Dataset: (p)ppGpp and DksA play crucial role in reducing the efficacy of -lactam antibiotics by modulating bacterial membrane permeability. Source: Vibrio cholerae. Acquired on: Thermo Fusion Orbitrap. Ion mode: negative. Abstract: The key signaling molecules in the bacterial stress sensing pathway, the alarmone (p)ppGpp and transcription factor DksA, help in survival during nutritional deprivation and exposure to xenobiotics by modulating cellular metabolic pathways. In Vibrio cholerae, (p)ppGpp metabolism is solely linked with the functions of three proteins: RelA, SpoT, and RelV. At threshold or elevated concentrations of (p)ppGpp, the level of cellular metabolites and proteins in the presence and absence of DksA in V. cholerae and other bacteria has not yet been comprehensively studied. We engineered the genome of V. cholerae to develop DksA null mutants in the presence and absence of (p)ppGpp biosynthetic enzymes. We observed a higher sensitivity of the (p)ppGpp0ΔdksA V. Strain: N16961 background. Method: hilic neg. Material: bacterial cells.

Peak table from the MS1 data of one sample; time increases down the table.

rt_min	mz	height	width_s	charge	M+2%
5.73	336.778	6.7e3	46	-	-
5.73	396.677	6.2e3	14	-	-
5.73	322.801	5.6e3	34	-	-
5.73	470.609	5.3e3	14	-	-
5.73	376.755	5.2e3	11	-	-
5.73	264.866	5.1e3	9	-	-
5.73	280.888	4.9e3	28	-	-
5.73	227.937	4.8e3	7	-	-
5.76	116.972	4.2e4	35	-	-
5.76	144.973	2.8e4	60	-	-
5.76	223.001	2.3e4	9	-	-
5.76	192.959	1.8e4	53	-	-
5.76	131.035	1.5e4	35	-	-
5.76	378.228	1.4e4	20	-	-
5.76	310.994	1.3e4	18	-	-
5.76	338.929	9.3e3	30	-	-
5.76	199.134	8.8e3	154	-	-
5.76	296.919	8.6e3	27	-	-
5.76	384.867	8.0e3	19	-	-
5.76	412.708	6.5e3	30	-	-
5.76	478.680	5.9e3	16	-	-
5.76	178.842	5.8e3	18	-	-
5.76	328.817	5.6e3	16	-	-
5.76	312.992	5.6e3	7	-	-
5.76	159.992	5.5e3	57	-	-
5.76	172.958	5.4e3	7	-	-
5.76	444.766	5.3e3	18	-	-
5.76	172.106	5.2e3	21	-	-
5.79	234.976	4.1e4	48	-	-
5.79	165.041	1.8e4	18	-	-
5.79	227.033	1.8e4	14	-	-
5.79	118.969	1.7e4	18	-	-
5.79	275.054	1.5e4	11	-	-
5.79	314.731	1.3e4	51	-	-
5.79	320.747	1.1e4	21	-	-
5.79	240.798	1.0e4	52	-	-
5.79	137.918	9.6e3	18	-	-
5.79	238.801	9.2e3	37	-	-
5.79	314.980	9.2e3	30	-	-
5.79	388.664	9.0e3	44	-	-
5.79	175.072	8.8e3	9	-	-
5.79	169.877	7.9e3	14	-	-
5.79	102.056	7.6e3	12	-	-
5.79	360.823	7.3e3	23	-	-
5.79	176.843	7.2e3	27	-	-
5.79	185.082	7.1e3	115	-	-
5.79	362.820	6.9e3	16	-	-
5.79	272.874	6.5e3	25	-	-
5.79	113.061	5.7e3	71	-	-
5.79	272.856	5.5e3	18	-	-
5.79	344.849	5.4e3	20	-	-
5.79	229.030	5.4e3	14	-	-
5.79	215.104	5.2e3	12	-	-
5.79	462.596	5.1e3	11	-	-
5.79	300.965	5.1e3	28	-	-
5.79	242.796	4.8e3	14	-	-
5.82	134.943	2.9e4	35	-	-
5.82	158.995	1.3e4	44	-	-
5.82	532.263	1.2e4	9	-	-
5.82	286.890	9.5e3	18	-	-
5.82	316.728	8.7e3	21	-	-
5.82	338.775	8.6e3	27	-	-
5.82	159.965	8.5e3	20	-	-
5.82	162.940	7.7e3	16	-	-
5.82	264.843	7.1e3	28	-	-
5.82	328.901	6.8e3	32	-	-
5.82	238.994	6.8e3	37	-	-
5.82	286.049	6.6e3	9	-	-
5.82	248.811	6.3e3	14	-	-
5.82	472.607	6.2e3	14	-	-
5.82	202.026	6.1e3	44	-	-
5.82	335.039	6.1e3	18	-	-
5.82	494.654	5.7e3	16	-	-
5.82	157.051	5.6e3	21	-	-
5.82	436.753	5.2e3	16	-	-
5.82	306.770	5.1e3	16	-	-
5.82	183.103	5.0e3	41	-	-
5.85	276.989	2.1e4	12	-	-
5.85	144.045	1.3e4	14	-	-
5.85	174.992	1.3e4	35	-	-
5.85	254.968	1.2e4	35	-	-
5.85	190.933	1.0e4	12	-	-
5.85	322.744	1.0e4	23	-	-
5.85	461.226	9.7e3	7	-	-
5.85	134.926	9.5e3	16	-	-
5.85	262.846	8.6e3	23	-	-
5.85	360.178	8.5e3	9	-	-
5.85	352.945	7.4e3	27	-	-
5.85	198.965	7.0e3	11	-	-
5.85	310.934	6.7e3	23	-	-
5.85	348.914	5.6e3	9	-	-
5.85	155.071	5.3e3	16	-	-
5.88	188.056	3.8e4	9	-	-
5.88	161.045	2.8e4	11	-	-
5.88	85.029	2.5e4	11	-	-
5.88	258.918	2.1e4	9	-	-
5.88	203.056	2.0e4	11	-	-
5.88	205.083	2.0e4	9	-	-
5.88	270.859	1.6e4	14	-	-
5.88	330.167	1.4e4	11	-	-
5.88	332.851	1.2e4	7	-	-
5.88	195.051	1.1e4	12	-	-
5.88	130.051	1.1e4	11	-	-
5.88	344.791	9.5e3	18	-	-
5.88	251.077	9.1e3	7	-	-
5.88	158.046	8.6e3	9	-	-
5.88	346.789	8.6e3	21	-	-
5.88	368.836	8.4e3	21	-	-
5.88	334.848	7.4e3	7	-	-
5.88	254.885	7.3e3	18	-	-
5.88	132.066	7.2e3	7	-	-
5.88	370.833	6.8e3	16	-	-
5.88	155.046	6.7e3	16	-	-
5.88	246.110	6.5e3	7	-	-
5.88	301.152	6.4e3	11	-	-
5.88	282.963	6.3e3	7	-	-
5.88	112.999	6.1e3	50	-	-
5.88	170.045	5.9e3	16	-	-
5.88	420.721	5.6e3	14	-	-
5.88	278.929	5.4e3	12	-	-
5.88	392.880	5.2e3	12	-	-
5.88	123.009	4.9e3	39	-	-
5.91	103.040	1.9e4	11	-	-
5.91	156.030	1.7e4	9	-	-
5.91	346.162	1.5e4	9	-	-
5.91	189.088	1.4e4	7	-	-
5.91	246.814	7.4e3	19	-	-
5.91	332.147	7.3e3	16	-	-
5.91	209.067	6.8e3	11	-	-
5.91	171.066	6.3e3	73	-	-
5.91	368.893	6.2e3	16	-	-
5.91	99.045	5.9e3	51	-	-
5.91	123.028	5.5e3	73	-	-
5.91	85.004	5.5e3	14	-	-
5.91	442.769	5.4e3	11	-	-
5.91	330.815	5.3e3	16	-	-
5.91	112.040	5.1e3	27	-	-
5.94	403.556	5.4e4	9	-	-
5.94	784.150	3.6e4	7	-	-
5.94	243.062	1.6e4	12	-	-
5.94	294.903	9.5e3	16	-	-
5.94	218.067	9.0e3	26	-	-
5.94	302.136	7.6e3	12	-	-
5.94	374.087	6.3e3	9	-	-
5.94	216.099	6.1e3	9	-	-
5.94	352.862	4.8e3	18	-	-
5.97	244.903	4.8e4	7	-	-
5.97	352.997	4.5e4	9	-	-
5.97	268.947	4.1e4	7	-	-
5.97	316.152	4.1e4	9	-	-
5.97	766.108	2.6e4	7	-	-
5.97	354.994	2.1e4	11	-	-
5.97	234.062	2.0e4	9	-	-
5.97	356.993	1.9e4	9	-	-
5.97	206.947	1.8e4	7	-	-
5.97	425.569	1.8e4	7	-	-
5.97	161.057	1.4e4	9	-	-
5.97	215.937	1.4e4	7	-	-
5.97	804.065	1.4e4	7	-	-
5.97	390.953	7.5e3	7	-	-
5.97	132.994	6.8e3	7	-	-
5.97	364.100	5.8e3	9	-	-
5.97	151.061	5.5e3	73	-	-
5.99	399.047	3.1e4	7	-	-
5.99	133.028	1.6e4	18	-	-
5.99	133.422	9.8e3	9	-	-
5.99	132.607	9.5e3	7	-	-
5.99	351.998	8.2e3	7	-	-
5.99	373.173	7.0e3	12	-	-
6.02	378.098	5.2e4	9	1	-
6.02	716.052	3.5e4	7	-	-
6.02	72.993	2.9e4	14	-	-
6.02	596.021	2.7e4	9	-	-
6.02	191.067	2.3e4	9	-	-
6.02	248.078	1.2e4	9	-	-
6.05	406.967	5.8e4	7	-	-
6.05	146.023	4.6e4	7	-	-
6.05	390.993	3.8e4	7	-	-
6.05	576.002	2.1e4	7	-	-
6.05	404.988	2.1e4	7	-	-
6.05	591.976	2.0e4	7	-	-
6.05	717.296	1.8e4	7	-	-
6.05	358.144	1.3e4	7	-	-
6.05	390.056	1.1e4	7	-	-
6.05	133.031	1.1e4	12	-	-
6.05	189.040	9.7e3	7	-	-
6.05	132.924	5.8e3	9	-	-
6.08	538.046	5.8e4	7	-	-
6.08	257.007	5.2e4	11	-	-
6.08	183.971	5.1e4	7	-	-
6.08	245.971	3.9e4	7	-	-
6.08	246.062	3.5e4	7	-	-
6.08	455.098	3.2e4	7	-	-
6.08	321.050	2.6e4	9	-	-
6.08	228.049	2.6e4	9	-	-
6.08	288.120	2.5e4	9	-	-
6.08	146.515	2.3e4	7	-	-
6.08	406.543	2.2e4	7	-	-
6.08	523.168	1.8e4	7	-	-
6.08	230.007	1.8e4	9	-	-
6.08	181.986	1.7e4	11	-	-
6.08	261.987	1.5e4	7	-	-
6.08	337.063	1.2e4	7	-	-
6.08	139.040	9.1e3	7	-	-
6.08	175.061	8.9e3	37	-	-
6.08	186.041	8.3e3	11	-	-
6.08	125.024	7.6e3	25	-	-
6.08	359.158	6.5e3	9	-	-
6.08	617.225	5.1e3	14	-	-
6.11	146.024	5.8e4	11	-	-
6.11	260.089	5.8e4	5	-	-
6.11	344.040	5.2e4	5	-	-
6.11	226.996	4.5e4	12	-	-
6.11	134.865	4.3e4	9	-	-
6.11	123.902	4.3e4	7	-	-
6.11	603.004	3.4e4	7	-	-
6.11	134.866	3.0e4	9	-	-
6.11	88.988	2.7e4	27	-	-
6.11	231.099	2.7e4	5	-	-
6.11	244.014	2.4e4	9	-	-
6.11	146.062	2.3e4	9	-	-
6.11	566.124	1.5e4	7	-	-
6.11	136.863	1.5e4	7	-	-
6.11	125.900	1.3e4	14	-	-
6.11	318.131	1.0e4	9	-	-
6.11	360.142	8.7e3	7	-	-
6.11	192.991	8.3e3	16	-	-
6.11	208.002	7.8e3	11	-	-
6.11	125.899	7.0e3	11	-	-
6.11	230.067	5.2e3	21	-	-
6.14	354.000	4.7e4	9	-	-
6.14	376.065	3.7e4	7	-	-
6.14	330.061	3.4e4	12	-	-
6.14	205.035	3.3e4	16	-	-
6.14	363.105	3.1e4	7	-	-
6.14	274.105	3.0e4	9	-	-
6.14	156.067	2.4e4	12	-	-
6.14	343.050	2.3e4	7	-	-
6.14	354.061	2.2e4	7	-	-
6.14	272.054	1.6e4	7	-	-
6.14	110.985	1.0e4	11	-	-
6.14	321.088	9.1e3	9	-	-
6.14	256.023	5.6e3	14	-	-
6.17	618.086	5.8e4	7	-	-
6.17	493.027	4.3e4	7	-	-
6.17	356.016	3.9e4	7	-	-
6.17	405.092	3.4e4	5	-	-
6.17	499.107	3.1e4	7	-	-
6.17	404.105	3.0e4	9	-	-
6.17	516.054	2.3e4	9	-	-
6.17	326.980	1.9e4	7	-	-
6.17	414.021	1.8e4	9	-	-
6.17	215.067	1.8e4	7	-	-
6.17	518.070	1.7e4	7	-	-
6.17	728.229	1.7e4	7	-	-
6.17	497.092	1.4e4	9	-	-
6.17	398.053	1.3e4	11	-	-
6.17	687.107	1.2e4	9	-	-
6.17	145.014	1.2e4	23	-	-
6.17	110.036	5.0e3	85	-	-
6.20	603.661	4.7e4	5	2	-
6.20	304.115	4.3e4	11	-	-
6.20	343.020	4.2e4	7	-	-
6.20	363.034	3.6e4	12	-	-
6.20	470.047	2.6e4	7	-	-
6.20	442.053	2.5e4	7	-	-
6.20	463.097	2.5e4	7	-	-
6.20	363.611	2.5e4	7	-	-
6.20	271.034	2.4e4	7	-	-
6.20	495.042	2.1e4	5	-	-
6.20	338.067	2.0e4	5	-	-
6.20	553.048	1.9e4	5	-	-
6.20	329.031	1.8e4	9	-	-
6.20	472.063	1.6e4	7	-	-
6.20	576.075	1.4e4	7	-	-
6.20	287.018	1.2e4	9	-	-
6.20	681.671	1.1e4	7	-	-
6.20	347.053	1.1e4	9	-	-
6.20	588.075	9.4e3	11	-	-
6.20	169.876	8.3e3	30	-	-
6.20	153.991	6.2e3	11	-	-
6.20	273.121	5.9e3	9	-	-
6.23	318.512	5.2e4	7	-	-
6.23	459.031	5.1e4	11	-	-
6.23	165.019	4.8e4	48	-	-
6.23	313.044	4.2e4	9	-	-
6.23	482.102	4.0e4	7	-	-
6.23	302.945	3.2e4	9	-	-
6.23	530.068	2.4e4	9	-	-
6.23	436.966	2.1e4	7	-	-
6.23	244.939	2.0e4	7	-	-
6.23	334.126	1.7e4	7	-	-
6.23	496.987	1.4e4	7	-	-
6.23	638.031	1.3e4	9	-	-
6.23	283.105	1.3e4	7	-	-
6.23	360.985	1.2e4	7	-	-
6.23	130.051	1.1e4	9	-	-
6.23	261.073	1.0e4	7	-	-
6.23	171.077	1.0e4	11	-	-
6.23	226.012	6.4e3	9	-	-
6.26	201.088	4.4e4	7	-	-
6.26	306.050	1.8e4	7	-	-
6.26	203.067	1.3e4	11	-	-
6.26	110.899	1.1e4	7	-	-
6.26	311.015	1.1e4	7	-	-
6.26	96.009	6.5e3	96	-	-
6.26	135.031	5.1e3	20	-	-
6.29	398.026	4.0e4	11	-	-
6.29	364.945	3.8e4	9	-	-
6.29	127.051	3.5e4	7	-	-
6.29	358.055	3.4e4	9	-	-
6.29	604.070	3.1e4	7	-	-
6.29	243.039	2.6e4	7	-	-
6.29	444.033	2.4e4	16	-	-
6.29	320.110	1.7e4	7	-	-
6.29	332.955	1.7e4	20	-	-
6.29	306.939	1.6e4	7	-	-
6.29	304.924	1.5e4	7	-	-
6.29	560.079	7.9e3	9	-	-
6.29	334.952	6.9e3	14	-	-
6.29	173.118	5.6e3	53	-	-
6.29	218.007	5.2e3	44	-	-
6.32	489.042	5.1e4	11	-	-
6.32	384.995	5.0e4	11	-	-
6.32	420.022	4.6e4	9	-	-
6.32	268.916	2.8e4	9	-	-
6.32	431.036	2.7e4	11	-	-
6.32	308.978	2.4e4	7	-	-
6.32	421.006	2.2e4	9	-	-
6.32	462.922	1.9e4	7	-	-
6.32	369.000	1.8e4	12	-	-
6.32	424.966	1.8e4	9	-	-
6.32	460.028	1.6e4	7	-	-
6.32	328.937	1.6e4	9	-	-
6.32	310.994	1.4e4	12	-	-
6.32	426.057	1.4e4	7	-	-
6.32	294.963	1.3e4	7	-	-
6.32	402.995	1.3e4	18	-	-
6.32	402.901	1.2e4	7	-	-
6.32	270.932	1.1e4	14	-	-
6.32	404.916	1.1e4	9	-	-
6.32	400.007	7.8e3	7	-	-
6.32	242.991	6.7e3	16	-	-
6.32	141.924	6.0e3	25	-	-
6.32	432.911	5.9e3	16	-	-
6.32	214.996	5.2e3	11	-	-
6.35	415.005	5.8e4	7	-	-
6.35	454.976	5.5e4	9	-	-
6.35	161.045	5.0e4	11	-	-
6.35	252.952	5.0e4	7	-	-
6.35	199.001	4.6e4	16	-	-
6.35	590.909	4.3e4	11	-	-
6.35	387.010	3.6e4	9	-	-
6.35	236.957	3.6e4	9	-	-
6.35	564.789	3.3e4	16	-	-
6.35	214.892	3.0e4	21	-	-
6.35	537.063	2.4e4	7	-	-
6.35	174.947	2.3e4	18	-	-
6.35	296.978	2.3e4	12	-	-
6.35	526.834	2.2e4	12	-	-
6.35	628.865	2.2e4	14	-	-
6.35	113.035	2.1e4	9	-	-
6.35	310.958	1.8e4	7	-	-
6.35	254.900	1.8e4	7	-	-
6.35	601.139	1.7e4	7	-	-
6.35	358.948	1.7e4	9	-	-
6.35	726.843	1.6e4	12	-	-
6.35	179.056	1.4e4	9	-	-
6.35	184.986	1.4e4	11	-	-
6.35	114.019	1.3e4	20	-	-
6.35	166.975	1.3e4	7	-	-
6.35	136.964	1.3e4	19	-	-
6.35	688.887	1.3e4	7	-	-
6.35	445.016	1.3e4	7	-	-
6.35	342.984	1.2e4	11	-	-
6.35	549.063	1.2e4	9	-	-
6.35	221.067	1.2e4	9	-	-
6.35	366.960	1.2e4	9	-	-
6.35	393.044	1.1e4	9	-	-
6.35	654.985	1.1e4	7	-	-
6.35	554.307	1.0e4	11	-	-
6.35	198.918	1.0e4	20	-	-
6.35	574.936	9.6e3	9	-	-
6.35	266.071	8.0e3	11	-	-
6.35	514.914	7.9e3	16	-	-
6.35	197.895	7.6e3	7	-	-
6.35	158.925	7.4e3	9	-	-
6.35	582.075	6.8e3	7	-	-
6.38	410.003	3.1e4	7	-	-
6.38	291.084	2.9e4	12	-	-
6.38	334.008	2.2e4	7	-	-
6.38	643.913	2.2e4	7	-	-
6.38	610.011	1.9e4	7	-	-
6.38	378.981	1.3e4	12	-	-
6.38	341.026	9.7e3	12	-	-
6.38	298.010	8.6e3	7	-	-
6.38	557.008	8.6e3	11	-	-
6.38	752.963	7.9e3	7	-	-
6.38	143.035	6.0e3	7	-	-
6.38	144.066	5.6e3	55	-	-
